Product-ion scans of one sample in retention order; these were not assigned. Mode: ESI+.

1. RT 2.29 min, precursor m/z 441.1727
|m/z|Height|
|-----|-----|
|96.0178|8|
|163.0371|13|
|168.9872|7|
|185.0407|24|
|189.0494|6|
|190.0654|10|
|193.0848|5|
|201.0364|7|
|203.0498|5|
|205.0832|9|
|215.1161|8|
|217.1333|8|
|241.1409|6|
|252.0581|10|
|253.1025|7|
|271.0452|8|
|279.1230|7|
|283.1490|6|
|285.0797|7|
|291.1131|7|
|325.2129|9|
|344.9874|7|
|388.2036|7|
|441.1705|100|

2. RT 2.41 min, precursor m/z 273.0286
|m/z|Height|
|-----|-----|
|80.0503|5|
|92.0190|4|
|92.0490|35|
|93.0504|7|
|108.0444|100|
|109.0457|8|
|110.0592|11|
|137.0593|11|
|156.0128|27|
|157.0141|9|
|197.1030|4|
|227.0571|4|

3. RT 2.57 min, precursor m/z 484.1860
|m/z|Height|
|-----|-----|
|95.0523|16|
|137.0596|15|
|138.0643|13|
|140.0699|24|
|158.1064|14|
|170.0554|14|
|171.0447|11|
|179.0716|13|
|181.0486|46|
|193.0698|14|
|203.0730|12|
|211.0751|24|
|225.1067|32|
|231.0630|18|
|232.1385|15|
|239.1314|26|
|241.1044|13|
|249.1357|13|
|265.0709|17|
|267.1538|14|
|271.0413|13|
|280.1265|12|
|289.0408|14|
|297.1633|13|
|298.1203|13|
|315.1219|14|
|367.1047|15|
|484.1852|100|

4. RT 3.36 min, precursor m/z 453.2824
|m/z|Height|
|-----|-----|
|91.0967|7|
|99.0465|9|
|125.0611|6|
|137.0970|6|
|143.1054|6|
|147.0608|7|
|151.0400|9|
|153.1405|7|
|176.1497|6|
|179.1117|7|
|187.1066|8|
|189.1360|6|
|193.0865|7|
|199.0702|6|
|205.1225|6|
|209.1127|6|
|215.1513|9|
|229.0992|6|
|236.1365|7|
|239.0403|8|
|253.0551|6|
|343.0448|7|
|415.1917|7|
|433.2526|10|
|435.2649|6|
|451.2288|22|
|451.2626|33|
|453.2810|100|

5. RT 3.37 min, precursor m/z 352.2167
|m/z|Height|
|-----|-----|
|107.0845|16|
|109.0283|13|
|109.0666|16|
|131.0849|13|
|133.0491|17|
|137.0950|15|
|147.0829|15|
|151.0759|17|
|190.0760|16|
|191.0415|17|
|192.1192|18|
|207.0988|19|
|209.0440|15|
|209.0634|24|
|209.1069|15|
|232.1052|19|
|235.0923|53|
|236.0934|19|
|251.1218|23|
|252.1278|16|
|277.1034|12|
|293.1368|11|
|293.1720|60|
|333.2048|24|
|335.2198|17|
|352.2165|100|

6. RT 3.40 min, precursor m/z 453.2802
|m/z|Height|
|-----|-----|
|97.0960|5|
|121.1316|5|
|125.0856|4|
|126.0887|5|
|148.1180|4|
|192.1164|5|
|207.0730|5|
|231.1399|4|
|249.0887|7|
|251.0822|4|
|251.1295|8|
|254.1397|5|
|265.1553|4|
|270.1072|5|
|281.0325|4|
|281.0759|4|
|282.9922|6|
|301.0987|4|
|321.1658|4|
|336.0177|5|
|379.2045|6|
|395.2352|7|
|434.2157|6|
|435.2725|8|
|451.2317|17|
|451.2654|36|
|451.3608|5|
|453.2818|100|

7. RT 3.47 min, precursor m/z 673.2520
|m/z|Height|
|-----|-----|
|137.0613|8|
|140.0488|7|
|151.0378|28|
|155.0706|4|
|173.0798|5|
|181.0489|100|
|182.0543|16|
|197.0780|5|
|199.0581|7|
|253.1250|6|
|313.0906|9|
|325.0905|5|
|327.1555|5|
|331.1602|4|
|343.1001|9|

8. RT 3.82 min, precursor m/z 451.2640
|m/z|Height|
|-----|-----|
|91.0531|8|
|108.0410|8|
|124.0443|8|
|131.0973|9|
|133.0886|8|
|141.0435|8|
|142.0449|9|
|153.0913|8|
|165.0548|8|
|177.0914|10|
|179.1037|8|
|209.1127|17|
|223.1364|10|
|249.1456|13|
|251.1224|12|
|253.1488|9|
|263.1283|9|
|267.1554|16|
|291.2018|8|
|307.1904|10|
|323.1347|10|
|335.1828|9|
|392.2256|8|
|433.2568|17|
|434.2601|9|
|448.2918|11|
|449.2457|21|
|451.2639|100|

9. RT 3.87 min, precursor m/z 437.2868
|m/z|Height|
|-----|-----|
|109.0680|11|
|133.0679|7|
|139.9475|9|
|144.0624|8|
|164.0534|11|
|167.0719|8|
|179.0691|7|
|193.0838|8|
|195.0674|8|
|206.0942|8|
|208.0762|8|
|217.0337|8|
|221.0776|8|
|225.0840|9|
|227.1322|8|
|245.1319|8|
|251.1250|7|
|251.1620|18|
|263.0841|7|
|279.1205|11|
|279.1508|10|
|280.1520|9|
|375.2155|9|
|377.2310|11|
|419.2787|11|
|435.2368|45|
|435.2701|60|
|437.2863|100|

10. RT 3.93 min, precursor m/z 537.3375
|m/z|Height|
|-----|-----|
|95.0505|12|
|115.9607|11|
|120.0819|9|
|132.0865|10|
|134.1060|9|
|135.0416|9|
|153.0828|13|
|165.0856|9|
|175.1125|13|
|183.0887|9|
|191.1004|10|
|207.1333|9|
|211.1450|10|
|231.1173|9|
|245.1600|9|
|249.1526|13|
|309.1132|11|
|316.1129|10|
|319.1889|22|
|337.2010|13|
|363.2157|11|
|405.2312|12|
|419.2091|14|
|421.2221|10|
|478.2901|10|
|535.2427|10|
|535.3244|61|
|537.3361|100|

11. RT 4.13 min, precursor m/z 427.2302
|m/z|Height|
|-----|-----|
|86.0981|8|
|99.0498|12|
|99.0842|8|
|111.0808|8|
|125.0973|18|
|147.1163|9|
|149.0956|8|
|153.0884|16|
|175.1099|14|
|184.0654|9|
|190.1233|8|
|190.1480|8|
|203.0993|14|
|207.1075|8|
|209.1578|8|
|211.0938|25|
|217.1440|13|
|223.1322|14|
|239.1249|8|
|245.1350|11|
|259.0074|8|
|266.1551|8|
|267.1164|10|
|295.1537|8|
|315.1893|8|
|365.0870|8|
|387.2040|8|
|427.2291|100|

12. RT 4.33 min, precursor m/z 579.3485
|m/z|Height|
|-----|-----|
|99.0425|10|
|205.1602|10|
|207.1102|10|
|253.1355|11|
|267.1571|14|
|278.1488|15|
|292.0790|10|
|302.1358|12|
|309.1220|12|
|325.3997|12|
|327.1624|11|
|335.1820|11|
|337.1996|12|
|365.1882|10|
|378.2412|11|
|379.1710|10|
|389.2127|12|
|400.2632|12|
|407.2016|17|
|421.2258|16|
|461.2531|24|
|463.2700|17|
|465.2807|11|
|503.2951|10|
|523.3204|15|
|576.3141|11|
|577.3302|58|
|579.3516|100|

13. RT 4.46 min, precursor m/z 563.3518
|m/z|Height|
|-----|-----|
|147.0777|16|
|153.0927|9|
|163.0789|9|
|187.0413|10|
|224.0962|9|
|235.1278|9|
|237.0016|9|
|251.1612|14|
|261.1379|11|
|265.1392|15|
|307.1555|11|
|319.1901|9|
|365.2393|10|
|373.2600|10|
|405.2608|10|
|407.2019|9|
|447.2264|11|
|449.2967|11|
|465.2762|9|
|473.2917|10|
|507.3286|10|
|546.3069|10|
|547.2430|9|
|547.3542|10|
|548.3550|10|
|560.3353|11|
|561.3396|28|
|563.3533|100|

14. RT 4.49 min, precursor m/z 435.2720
|m/z|Height|
|-----|-----|
|81.0718|3|
|105.0673|3|
|113.0604|3|
|123.0802|4|
|127.0794|5|
|131.0883|3|
|133.1070|3|
|143.1055|3|
|164.1122|3|
|175.0915|3|
|188.1515|4|
|189.1087|3|
|210.1133|3|
|216.1809|3|
|235.0869|3|
|237.1496|3|
|239.0330|3|
|305.1764|3|
|323.1982|3|
|323.2626|3|
|334.2098|4|
|340.3651|3|
|357.7427|4|
|390.2426|3|
|415.2446|3|
|417.2642|5|
|433.2549|17|
|435.2715|100|

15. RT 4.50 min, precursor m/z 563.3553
|m/z|Height|
|-----|-----|
|95.0466|11|
|99.0783|11|
|131.0016|12|
|133.0908|17|
|142.0948|13|
|143.1055|10|
|157.1016|13|
|165.0882|15|
|175.1495|11|
|177.0560|10|
|195.1037|12|
|203.1431|11|
|204.1463|11|
|223.0971|11|
|251.1232|16|
|263.1230|11|
|265.1263|11|
|309.1738|10|
|342.0904|12|
|381.2124|10|
|421.1701|12|
|447.2751|13|
|463.3068|13|
|507.3232|11|
|547.3649|11|
|561.2820|12|
|561.3409|46|
|563.3569|100|

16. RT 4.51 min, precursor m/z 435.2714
|m/z|Height|
|-----|-----|
|107.0820|4|
|123.0791|5|
|124.0819|4|
|130.0278|5|
|135.0693|5|
|145.0488|5|
|151.1141|4|
|153.0912|4|
|159.0795|5|
|180.0751|4|
|191.1055|9|
|195.0840|4|
|227.1216|8|
|237.8348|4|
|334.2151|4|
|335.1805|9|
|349.1939|4|
|354.0943|4|
|355.2119|4|
|373.1944|5|
|389.2428|4|
|412.8835|4|
|417.2653|8|
|418.2299|5|
|419.2732|4|
|433.2558|25|
|433.3349|5|
|435.2719|100|

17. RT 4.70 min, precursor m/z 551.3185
|m/z|Height|
|-----|-----|
|98.9534|10|
|109.0313|10|
|123.0402|10|
|133.0748|9|
|133.1046|9|
|147.1115|9|
|151.0750|11|
|159.0695|10|
|201.1469|12|
|215.1221|9|
|226.1369|10|
|231.1687|10|
|251.1277|18|
|275.1975|10|
|307.1520|12|
|322.1248|10|
|333.1835|17|
|335.1863|14|
|347.1030|10|
|349.1969|10|
|373.1984|10|
|393.2310|15|
|445.3396|9|
|459.2647|10|
|548.3625|28|
|549.2665|25|
|549.3773|100|
|551.3259|19|

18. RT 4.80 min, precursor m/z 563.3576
|m/z|Height|
|-----|-----|
|143.0719|13|
|163.0752|21|
|186.1107|9|
|193.1237|9|
|197.1308|9|
|199.1330|12|
|215.0751|9|
|227.1242|15|
|283.1595|9|
|292.9268|11|
|321.1585|11|
|337.2032|12|
|363.2179|11|
|371.2499|9|
|372.2292|9|
|377.2001|11|
|391.2101|10|
|399.2435|10|
|421.2589|9|
|447.2704|18|
|448.2803|9|
|449.2915|12|
|465.2729|11|
|489.2817|13|
|506.3140|10|
|561.3057|15|
|561.3472|39|
|563.3565|100|

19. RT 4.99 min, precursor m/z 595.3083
|m/z|Height|
|-----|-----|
|95.0854|9|
|125.0956|14|
|125.1134|9|
|135.0832|10|
|183.0984|11|
|184.0717|18|
|209.0769|17|
|227.1275|29|
|245.1381|9|
|261.1142|10|
|265.1424|17|
|273.1827|17|
|290.1119|13|
|291.1576|10|
|309.1656|13|
|337.1907|11|
|351.1802|10|
|353.1897|18|
|379.2115|14|
|407.2003|22|
|408.2079|10|
|409.2147|14|
|418.9676|10|
|435.2012|28|
|436.2029|12|
|592.2781|13|
|593.3246|17|
|595.3068|100|

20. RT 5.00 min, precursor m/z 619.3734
|m/z|Height|
|-----|-----|
|97.0989|13|
|125.0993|11|
|147.0777|15|
|151.0750|12|
|189.1094|16|
|212.9117|13|
|225.1467|11|
|227.1257|21|
|233.1115|12|
|248.9783|14|
|291.9355|14|
|331.9517|26|
|333.1991|12|
|353.9514|15|
|393.9728|28|
|413.9773|19|
|415.9682|13|
|419.2427|16|
|455.9906|17|
|457.9832|15|
|475.9966|16|
|477.9888|49|
|478.9753|12|
|479.0058|12|
|540.0034|100|
|540.9968|13|
|558.0168|32|
|617.3641|18|

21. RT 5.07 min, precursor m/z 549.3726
|m/z|Height|
|-----|-----|
|119.0867|13|
|143.1103|8|
|149.0979|9|
|154.1379|9|
|176.1102|9|
|184.0719|9|
|207.0675|10|
|218.1430|8|
|227.1298|13|
|267.1575|12|
|291.1917|9|
|300.1805|10|
|317.1734|11|
|317.2044|8|
|333.2037|8|
|371.1898|8|
|374.1534|8|
|379.1429|11|
|379.2126|8|
|391.2116|14|
|416.2128|8|
|435.2369|10|
|447.2372|13|
|518.7726|8|
|529.2712|9|
|546.3483|13|
|547.3589|45|
|549.3749|100|

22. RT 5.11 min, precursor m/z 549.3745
|m/z|Height|
|-----|-----|
|109.0625|9|
|123.0430|10|
|161.0447|10|
|165.0945|9|
|171.1037|11|
|179.0663|12|
|182.1252|9|
|191.1078|11|
|191.1323|10|
|193.1188|9|
|203.1230|10|
|208.1461|10|
|213.1633|10|
|223.1264|10|
|227.1351|9|
|234.1170|10|
|235.1735|11|
|252.1246|10|
|307.1414|9|
|309.1945|10|
|313.1455|11|
|333.2091|10|
|450.2615|10|
|477.2769|10|
|547.2560|10|
|547.2964|9|
|547.3572|59|
|549.3749|100|

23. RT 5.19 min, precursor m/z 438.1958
|m/z|Height|
|-----|-----|
|93.0727|32|
|95.0862|31|
|107.0710|30|
|113.0286|29|
|118.0847|31|
|123.0504|31|
|125.0666|28|
|131.0859|31|
|133.1029|36|
|161.1010|35|
|165.1290|35|
|173.1285|30|
|187.1529|31|
|191.1158|27|
|195.1369|27|
|199.0369|34|
|201.1044|30|
|201.1694|27|
|209.1211|27|
|230.1615|30|
|235.0941|41|
|263.0872|27|
|273.1805|46|
|288.8751|32|
|403.2010|29|
|435.2705|79|
|436.2884|29|
|438.1943|100|

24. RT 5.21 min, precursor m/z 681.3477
|m/z|Height|
|-----|-----|
|141.0915|8|
|145.1017|11|
|161.0877|8|
|163.1136|9|
|167.1002|8|
|179.1091|9|
|205.1547|8|
|209.1214|9|
|211.0923|9|
|217.1569|9|
|227.1274|13|
|267.1204|9|
|291.2052|8|
|298.1343|8|
|353.1385|16|
|353.2277|11|
|382.2200|10|
|397.2213|11|
|412.2527|8|
|437.2078|12|
|493.2388|21|
|494.1784|9|
|623.2942|8|
|663.0517|8|
|679.3405|18|
|679.4109|12|
|679.4576|17|
|681.3439|100|

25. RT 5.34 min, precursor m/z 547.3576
|m/z|Height|
|-----|-----|
|97.0568|8|
|109.1006|9|
|130.0482|7|
|133.1299|8|
|148.1326|8|
|167.0718|7|
|176.0783|7|
|181.1194|7|
|193.1241|8|
|225.1257|7|
|242.1477|8|
|243.1776|10|
|247.1019|8|
|275.1644|12|
|278.1854|9|
|281.1727|7|
|301.1367|9|
|305.1727|9|
|317.1651|10|
|331.1950|7|
|347.1808|9|
|371.2450|9|
|401.2330|7|
|431.2315|11|
|473.2845|8|
|531.3725|13|
|545.3417|13|
|547.3597|100|

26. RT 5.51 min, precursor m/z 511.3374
|m/z|Height|
|-----|-----|
|93.0727|5|
|107.0483|6|
|111.0450|5|
|125.0960|5|
|135.0808|5|
|135.1156|5|
|150.1331|6|
|153.0916|5|
|161.0927|5|
|167.1053|6|
|178.1428|6|
|193.1224|6|
|223.0895|5|
|229.0961|6|
|239.9092|5|
|253.1881|6|
|267.0882|6|
|269.1850|5|
|303.1755|5|
|323.2193|5|
|336.2659|6|
|379.1534|6|
|399.2001|6|
|427.2787|5|
|442.2976|5|
|443.3201|8|
|478.3259|7|
|511.3383|100|

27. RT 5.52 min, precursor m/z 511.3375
|m/z|Height|
|-----|-----|
|127.1097|8|
|131.0881|7|
|140.0652|7|
|149.0980|7|
|153.1109|8|
|167.1001|7|
|176.1575|8|
|183.0940|7|
|206.1284|8|
|215.1863|10|
|219.1776|8|
|225.1317|8|
|245.1317|8|
|249.1044|7|
|256.0958|7|
|273.1826|7|
|285.9344|9|
|290.8924|7|
|309.1024|8|
|349.1688|8|
|395.2589|9|
|417.2595|8|
|422.2592|8|
|440.7620|9|
|446.2517|7|
|452.1989|9|
|509.3190|10|
|511.3374|100|

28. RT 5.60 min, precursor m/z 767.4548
|m/z|Height|
|-----|-----|
|119.0878|8|
|147.0849|8|
|157.0989|10|
|167.0770|10|
|172.1028|15|
|184.0715|12|
|195.1341|8|
|227.1278|13|
|231.0839|8|
|235.1340|12|
|242.2779|9|
|254.1429|9|
|284.9655|10|
|289.1324|9|
|349.1598|10|
|362.2653|13|
|383.2055|8|
|399.1684|8|
|437.2169|21|
|448.7247|8|
|451.3228|9|
|579.3514|28|
|580.3447|9|
|610.3852|8|
|749.4382|9|
|763.4390|10|
|765.4300|21|
|767.4524|100|

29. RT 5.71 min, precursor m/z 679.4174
|m/z|Height|
|-----|-----|
|86.0943|4|
|133.1015|7|
|181.1268|6|
|184.0479|5|
|192.0723|4|
|213.1104|5|
|215.1571|4|
|217.1338|4|
|227.1282|7|
|230.1735|4|
|231.0263|5|
|235.1307|4|
|239.1757|4|
|247.1356|4|
|264.1931|4|
|269.0511|4|
|275.1677|4|
|347.2216|6|
|380.1979|5|
|415.2054|5|
|491.3156|7|
|495.3105|4|
|521.3517|5|
|606.2838|4|
|608.3303|4|
|677.3576|6|
|677.4032|8|
|679.4169|100|

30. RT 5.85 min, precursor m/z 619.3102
|m/z|Height|
|-----|-----|
|125.0953|15|
|135.0831|15|
|227.1261|27|
|229.9227|15|
|245.1441|18|
|288.9290|21|
|289.9408|23|
|291.9440|18|
|331.9468|27|
|351.9590|29|
|353.9585|17|
|354.9315|19|
|393.9752|27|
|397.2131|32|
|403.2448|14|
|413.9777|18|
|415.9720|36|
|455.9845|39|
|475.9463|14|
|475.9961|46|
|477.9864|75|
|479.2582|17|
|540.0059|100|
|541.0024|21|
|558.0173|79|
|563.3333|15|
|617.3579|17|
|619.3112|83|

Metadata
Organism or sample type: Homo sapiens
MS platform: maXis
Run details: method: reverse phase C18, ESI positive, maXis Impact HD; material: hand skin swab; treatment: immunosuppressant therapy after organ transplant; clinical group: transplant recipients, chronic illness; time: lab visit; extract: methanol 100%; side: Right
Title: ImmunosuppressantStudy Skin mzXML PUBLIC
